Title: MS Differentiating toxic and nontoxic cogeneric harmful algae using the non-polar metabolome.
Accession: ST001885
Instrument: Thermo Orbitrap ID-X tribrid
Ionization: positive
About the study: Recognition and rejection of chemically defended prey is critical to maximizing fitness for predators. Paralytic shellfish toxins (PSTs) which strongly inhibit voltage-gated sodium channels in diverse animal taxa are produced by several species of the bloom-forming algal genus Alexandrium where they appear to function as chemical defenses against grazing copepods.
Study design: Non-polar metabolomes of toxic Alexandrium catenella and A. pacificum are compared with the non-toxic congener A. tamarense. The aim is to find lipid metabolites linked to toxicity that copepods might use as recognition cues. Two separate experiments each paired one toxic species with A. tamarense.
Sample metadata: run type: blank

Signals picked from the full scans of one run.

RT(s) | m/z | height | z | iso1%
319 | 515.413 | 2.9e5 | 1 | 31
319 | 1010.808 | 6.8e4 | 1 | 63
319 | 662.593 | 6.7e4 | 1 | 50
319 | 553.369 | 6.7e4 | - | -
320 | 703.755 | 4.0e5 | 1 | 59
321 | 1009.268 | 1.5e5 | 1 | 85
321 | 982.257 | 1.4e5 | 1 | 73
321 | 1004.797 | 1.6e5 | 1 | 61
321 | 803.543 | 1.1e5 | - | -
324 | 908.740 | 3.5e5 | 1 | 50
327 | 934.755 | 1.1e5 | - | -
327 | 474.465 | 6.9e4 | 1 | 41
328 | 553.603 | 4.5e5 | 1 | 36
328 | 497.540 | 1.8e5 | 1 | 31
330 | 966.781 | 8.5e4 | 1 | 52
330 | 578.660 | 6.9e4 | 1 | 41
331 | 722.532 | 5.8e4 | - | -
331 | 1206.329 | 5.6e4 | 1 | 110
331 | 724.530 | 5.8e4 | 1 | 47
332 | 960.771 | 1.8e5 | 1 | 62
332 | 710.515 | 7.6e4 | 1 | 46
332 | 478.498 | 3.8e5 | 1 | 31
333 | 565.603 | 1.6e5 | 1 | 40
333 | 579.619 | 1.1e5 | 1 | 41
333 | 523.556 | 5.9e4 | - | -
335 | 922.291 | 1.2e5 | 1 | 77
335 | 864.714 | 3.6e5 | 1 | 54
335 | 435.322 | 6.6e4 | - | -
336 | 935.759 | 6.2e4 | - | -
337 | 570.620 | 3.3e5 | 1 | 12
337 | 618.567 | 8.5e4 | - | -
338 | 890.729 | 8.9e4 | - | -
338 | 1112.875 | 7.0e4 | 1 | 67
338 | 891.733 | 9.2e4 | 1 | 33
338 | 540.583 | 7.0e4 | - | -
339 | 526.550 | 2.4e5 | 1 | 19
339 | 597.648 | 9.7e4 | 1 | 34
339 | 922.755 | 9.5e4 | 1 | 53
340 | 539.562 | 2.7e5 | 1 | 32
340 | 894.772 | 1.6e5 | 1 | 32
340 | 1024.823 | 8.6e4 | 1 | 86
341 | 984.996 | 1.7e5 | 1 | 40
341 | 714.588 | 1.5e5 | - | -
341 | 505.498 | 1.4e5 | - | -
341 | 571.624 | 1.3e5 | - | -
341 | 484.519 | 1.1e5 | - | -
341 | 356.909 | 6.8e4 | - | -
341 | 742.619 | 6.7e4 | - | -
341 | 519.465 | 5.6e4 | - | -
341 | 527.553 | 5.4e4 | - | -
342 | 1063.132 | 3.7e5 | 1 | 96
342 | 596.645 | 2.5e5 | 1 | 39
342 | 598.625 | 5.7e4 | 1 | 41
342 | 778.677 | 5.6e4 | - | -
342 | 761.656 | 5.6e4 | - | -
342 | 871.786 | 3.2e5 | 1 | 59
342 | 893.768 | 2.7e5 | - | -
342 | 983.993 | 2.6e5 | - | -
342 | 988.027 | 1.9e5 | 1 | 62
342 | 478.498 | 1.6e5 | 1 | 46
342 | 1075.131 | 1.3e5 | 1 | 71
342 | 1263.370 | 1.2e5 | 1 | 46
342 | 1225.300 | 1.2e5 | - | -
342 | 551.562 | 1.1e5 | 1 | 30
342 | 715.591 | 8.4e4 | - | -
342 | 173.448 | 8.2e4 | - | -
342 | 1089.147 | 7.8e4 | 1 | 85
342 | 818.844 | 7.4e4 | 1 | 56
342 | 1242.275 | 7.0e4 | 1 | 67
342 | 908.818 | 6.4e4 | 1 | 70
342 | 414.868 | 6.2e4 | - | -
342 | 867.774 | 5.8e4 | - | -
342 | 639.659 | 5.4e4 | - | -
343 | 1247.356 | 3.5e5 | 1 | 118
343 | 1248.377 | 2.3e5 | - | -
343 | 916.745 | 2.2e5 | 1 | 67
343 | 529.507 | 1.9e5 | 1 | 31
343 | 1226.300 | 1.9e5 | 1 | 63
343 | 552.583 | 1.7e5 | 1 | 42
343 | 1262.372 | 9.6e4 | - | -
343 | 551.551 | 9.3e4 | - | -
343 | 652.672 | 8.5e4 | 1 | 52
343 | 665.533 | 7.6e4 | 1 | 61
343 | 1261.371 | 6.2e4 | - | -
343 | 565.603 | 5.4e4 | - | -
343 | 866.771 | 5.2e4 | - | -
343 | 1249.377 | 3.5e5 | 1 | 86
343 | 596.609 | 6.7e4 | 1 | 54
343 | 580.614 | 5.1e4 | - | -
344 | 660.577 | 1.2e5 | 1 | 33
344 | 638.656 | 1.2e5 | - | -
344 | 173.449 | 1.0e5 | - | -
344 | 424.897 | 7.9e4 | - | -
344 | 552.554 | 5.7e4 | - | -
346 | 1068.849 | 1.2e5 | 1 | 45
346 | 676.609 | 7.7e4 | 1 | 31
348 | 820.687 | 2.8e5 | 1 | 54
350 | 980.797 | 1.1e5 | 1 | 63
351 | 595.633 | 2.7e5 | - | -
351 | 846.703 | 1.2e5 | 1 | 44
351 | 878.729 | 1.0e5 | 1 | 57
351 | 785.233 | 5.4e4 | 1 | 65
351 | 415.273 | 5.3e4 | - | -
352 | 552.583 | 1.1e5 | 1 | 36
353 | 529.507 | 9.0e4 | 1 | 36
354 | 596.636 | 6.1e4 | - | -
355 | 648.713 | 2.6e5 | 1 | 56
355 | 872.719 | 1.5e5 | 1 | 54
355 | 808.729 | 5.1e4 | 1 | 41
355 | 1024.823 | 1.6e5 | 1 | 68
355 | 850.776 | 1.0e5 | 1 | 60
355 | 864.792 | 6.4e4 | 1 | 70
356 | 1057.277 | 1.3e5 | 1 | 84
356 | 665.533 | 7.7e4 | 1 | 44
356 | 763.671 | 6.0e4 | 1 | 51
356 | 734.651 | 5.5e4 | 1 | 52
357 | 1083.287 | 1.7e5 | 1 | 97
359 | 775.813 | 7.3e4 | - | -
361 | 936.771 | 1.3e5 | - | -
361 | 660.577 | 9.6e4 | 1 | 49
361 | 579.496 | 7.0e4 | 1 | 35
361 | 776.661 | 1.5e5 | 1 | 51
362 | 1059.274 | 6.6e4 | - | -
362 | 937.774 | 8.0e4 | - | -
363 | 1056.276 | 1.3e5 | - | -
363 | 1280.348 | 8.8e4 | 1 | 78
364 | 834.703 | 8.8e4 | 1 | 39
364 | 802.677 | 5.1e4 | 1 | 55
365 | 632.582 | 5.4e4 | 1 | 52
366 | 980.797 | 2.4e5 | 1 | 61
366 | 397.415 | 2.1e5 | 1 | 30
366 | 481.509 | 1.4e5 | - | -
366 | 453.478 | 1.2e5 | - | -
366 | 425.447 | 1.2e5 | 1 | 30
366 | 568.614 | 9.4e4 | - | -
366 | 583.633 | 7.3e4 | - | -
366 | 800.603 | 6.2e4 | - | -
368 | 731.787 | 4.1e5 | 1 | 55
368 | 582.630 | 1.1e5 | - | -
368 | 495.525 | 7.9e4 | 1 | 38
368 | 596.645 | 6.4e4 | 1 | 42
369 | 828.692 | 9.4e4 | 1 | 52
371 | 638.656 | 1.7e5 | 1 | 47
371 | 623.620 | 5.8e4 | 1 | 45
371 | 996.309 | 1.4e5 | 1 | 82
371 | 609.604 | 1.1e5 | 1 | 43
371 | 977.826 | 6.8e4 | 1 | 54
371 | 1152.108 | 6.2e4 | 1 | 76
372 | 288.922 | 1.6e5 | - | -
373 | 690.624 | 7.2e4 | 1 | 44
374 | 892.745 | 1.6e5 | 1 | 62
374 | 415.273 | 5.1e4 | - | -
374 | 220.935 | 5.1e4 | - | -
375 | 1336.391 | 1.2e5 | 1 | 95
375 | 1299.319 | 1.2e5 | 1 | 100
375 | 1316.294 | 6.1e4 | 1 | 88
375 | 1006.813 | 5.8e4 | - | -
375 | 1321.375 | 4.1e5 | 1 | 119
375 | 936.771 | 3.0e5 | 1 | 57
375 | 226.951 | 2.5e5 | - | -
375 | 1322.395 | 2.3e5 | 1 | 110
375 | 737.590 | 5.0e4 | - | -
376 | 1335.390 | 9.1e4 | - | -
376 | 732.635 | 5.9e4 | 1 | 47
377 | 540.889 | 5.1e4 | - | -
379 | 962.787 | 8.6e4 | - | -
379 | 415.273 | 5.8e4 | - | -
379 | 994.813 | 5.2e4 | 1 | 73
380 | 596.598 | 7.9e4 | 1 | 56
380 | 784.666 | 5.2e4 | 1 | 71
382 | 581.634 | 4.3e5 | 1 | 41
382 | 1160.342 | 1.0e5 | 1 | 108
382 | 225.209 | 9.1e4 | - | -
382 | 502.496 | 5.9e4 | 1 | 30
382 | 492.884 | 5.5e4 | - | -
382 | 1188.353 | 5.2e4 | 1 | 64
383 | 525.572 | 1.1e5 | 1 | 48
383 | 239.225 | 6.5e4 | - | -
383 | 748.666 | 5.7e4 | - | -
383 | 848.719 | 1.5e5 | 1 | 51
384 | 800.603 | 5.1e4 | - | -
384 | 892.745 | 3.7e5 | 1 | 55
385 | 593.634 | 1.4e5 | 1 | 35
385 | 506.530 | 2.8e5 | 1 | 31
385 | 593.512 | 7.5e4 | 1 | 39
385 | 588.556 | 5.5e4 | 1 | 44
385 | 763.759 | 5.2e4 | - | -
386 | 1157.306 | 2.1e5 | 1 | 97
386 | 607.650 | 1.0e5 | 1 | 54
386 | 680.703 | 8.3e4 | 1 | 48
386 | 1171.321 | 5.9e4 | 1 | 82
386 | 963.790 | 5.1e4 | - | -
387 | 1130.295 | 2.3e5 | 1 | 95
387 | 950.787 | 7.5e4 | 1 | 48
387 | 1159.327 | 6.1e4 | 1 | 69
387 | 950.865 | 5.5e4 | - | -
387 | 1158.326 | 5.2e4 | - | -
387 | 859.252 | 3.1e5 | 1 | 75
387 | 918.760 | 1.2e5 | - | -
387 | 863.446 | 9.1e4 | - | -
